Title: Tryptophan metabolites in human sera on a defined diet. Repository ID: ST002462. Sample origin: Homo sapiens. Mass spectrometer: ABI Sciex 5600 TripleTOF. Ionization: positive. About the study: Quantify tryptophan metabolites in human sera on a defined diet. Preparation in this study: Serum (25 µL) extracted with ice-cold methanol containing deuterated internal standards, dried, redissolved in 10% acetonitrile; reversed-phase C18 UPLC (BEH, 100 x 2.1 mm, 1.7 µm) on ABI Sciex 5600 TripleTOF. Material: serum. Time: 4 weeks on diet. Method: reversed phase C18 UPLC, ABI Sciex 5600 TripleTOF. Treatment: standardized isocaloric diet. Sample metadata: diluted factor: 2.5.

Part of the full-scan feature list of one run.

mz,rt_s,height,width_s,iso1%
129.081,14,1.3e3,9,-
465.505,14,9.3e2,21,-
141.003,14,7.4e2,11,-
82.019,37,7.7e2,9,-
84.966,37,7.6e2,11,-
110.018,39,2.0e3,12,-
175.137,44,4.5e3,18,-
130.098,44,1.6e3,9,-
147.126,44,1.4e3,9,-
355.098,44,1.1e3,7,-
170.109,44,1.1e3,23,-
104.116,46,1.9e3,9,-
226.976,51,4.0e4,16,6
158.980,51,2.5e4,16,3
430.966,53,3.7e4,14,9
498.963,53,2.6e4,14,27
362.969,53,2.4e4,14,12
90.984,53,1.1e4,16,1
242.952,53,7.3e3,14,-
446.942,53,5.9e3,11,-
294.973,53,4.2e3,9,9
378.946,53,4.1e3,11,-
219.106,53,2.3e3,16,-
174.956,53,1.9e3,14,-
191.097,53,1.7e3,16,-
327.090,53,1.6e3,16,-
106.960,53,1.4e3,14,-
310.949,53,1.2e3,9,-
200.062,53,1.1e3,16,-
244.952,53,8.0e2,11,-
258.928,53,7.0e2,7,-
313.073,53,6.9e2,16,-
336.055,53,6.9e2,16,-
448.943,53,6.6e2,9,-
203.074,58,9.0e4,7,10
162.128,58,1.9e4,9,10
140.081,58,9.9e3,7,-
280.124,58,5.5e3,7,-
104.116,58,4.7e3,9,-
114.076,58,4.6e3,11,-
184.113,58,3.8e3,18,-
152.046,58,1.0e3,14,-
116.081,60,1.0e4,9,-
245.102,60,6.3e3,12,-
144.115,60,4.8e3,9,-
258.139,60,4.3e3,7,-
70.070,60,3.0e3,9,-
309.165,60,2.5e3,12,-
298.136,60,1.7e3,7,-
235.193,60,8.8e2,16,-
234.122,60,7.1e2,7,-
118.097,62,1.1e4,9,8
229.180,65,2.4e3,16,14
170.109,65,1.5e3,9,-
249.135,65,8.1e2,18,-
200.070,65,7.9e2,9,-
187.078,65,7.2e2,11,-
54.012,67,6.9e3,9,-
262.158,67,5.2e3,7,-
130.098,67,1.6e3,9,-
219.121,67,1.2e3,7,-
241.182,67,8.6e2,11,19
68.016,67,6.8e2,9,-
79.027,71,2.7e4,9,9
64.002,71,5.1e3,9,-
269.057,71,2.6e3,7,-
61.014,71,1.3e3,9,-
166.073,74,1.3e3,14,-
226.105,74,9.0e2,7,-
189.107,74,7.2e2,7,-
86.103,76,1.4e4,11,6
132.114,76,1.4e4,7,8
291.104,76,1.5e3,7,-
130.061,94,1.6e3,9,9
276.175,97,1.5e3,18,-
294.188,97,1.4e3,18,31
68.016,99,8.8e2,67,-
86.066,106,2.0e3,9,-
153.081,106,1.1e3,11,16
155.097,111,2.4e3,14,17
128.082,111,2.4e3,11,-
109.085,111,1.3e3,7,9
129.082,111,7.0e2,23,-
54.012,117,8.5e3,69,-
232.180,120,3.1e3,7,-
167.074,120,8.1e2,11,13
225.283,120,7.9e2,11,27
162.074,122,6.4e2,11,-
209.114,127,9.5e2,14,-
130.978,131,1.3e3,14,-
96.969,134,1.7e3,21,-
258.148,134,1.1e3,9,-
112.966,134,8.5e2,14,-
120.091,136,9.4e4,7,13
166.103,136,9.2e4,7,11
103.063,136,8.2e3,9,9
149.074,136,3.7e3,9,-
131.061,136,3.5e3,9,-
107.058,136,1.8e3,9,-
119.718,136,9.7e2,7,-
